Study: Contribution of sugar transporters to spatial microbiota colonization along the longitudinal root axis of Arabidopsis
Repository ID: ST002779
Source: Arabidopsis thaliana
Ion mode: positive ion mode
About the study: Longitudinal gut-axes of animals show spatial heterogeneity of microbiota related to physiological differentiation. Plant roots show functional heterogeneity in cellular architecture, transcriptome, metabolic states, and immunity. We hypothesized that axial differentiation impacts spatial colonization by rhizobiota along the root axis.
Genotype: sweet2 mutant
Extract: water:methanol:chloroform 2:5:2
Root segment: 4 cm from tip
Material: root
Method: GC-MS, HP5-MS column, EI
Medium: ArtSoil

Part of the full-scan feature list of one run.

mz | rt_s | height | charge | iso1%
100.1 | 497 | 6.2e3 | - | -
68.0 | 497 | 1.5e3 | - | -
217.0 | 497 | 1.3e3 | - | -
265.0 | 498 | 1.4e3 | 1 | 24
98.0 | 499 | 5.0e3 | - | -
181.0 | 499 | 2.9e3 | - | -
193.0 | 499 | 1.5e3 | - | -
231.0 | 499 | 1.5e3 | - | -
194.0 | 500 | 5.5e3 | - | -
228.0 | 500 | 2.5e3 | - | -
89.7 | 500 | 1.8e3 | - | -
241.0 | 500 | 3.0e3 | - | -
195.0 | 500 | 1.5e3 | - | -
336.0 | 500 | 6.3e3 | 1 | 19
242.0 | 500 | 2.5e3 | - | -
227.0 | 500 | 2.0e3 | - | -
210.9 | 500 | 1.7e3 | - | -
243.0 | 500 | 1.2e3 | - | -
84.1 | 501 | 6.5e3 | - | -
113.1 | 501 | 7.8e3 | - | -
112.1 | 502 | 3.6e3 | - | -
155.1 | 502 | 4.7e3 | - | -
144.0 | 502 | 2.5e3 | - | -
217.0 | 502 | 4.5e3 | 1 | 20
125.0 | 503 | 1.7e3 | - | -
140.1 | 504 | 4.5e3 | - | -
326.9 | 504 | 1.8e3 | 1 | 30
415.0 | 504 | 1.4e3 | - | -
114.0 | 504 | 1.4e3 | - | -
209.0 | 505 | 2.2e3 | 1 | 22
90.1 | 505 | 1.5e3 | - | -
118.0 | 505 | 5.9e3 | - | -
104.0 | 505 | 4.4e3 | - | -
63.1 | 505 | 3.4e3 | - | -
143.0 | 505 | 2.8e3 | - | -
161.1 | 505 | 1.8e3 | - | -
144.0 | 505 | 1.8e3 | - | -
145.1 | 506 | 1.0e4 | - | -
103.0 | 506 | 1.0e4 | - | -
116.0 | 506 | 8.2e3 | - | -
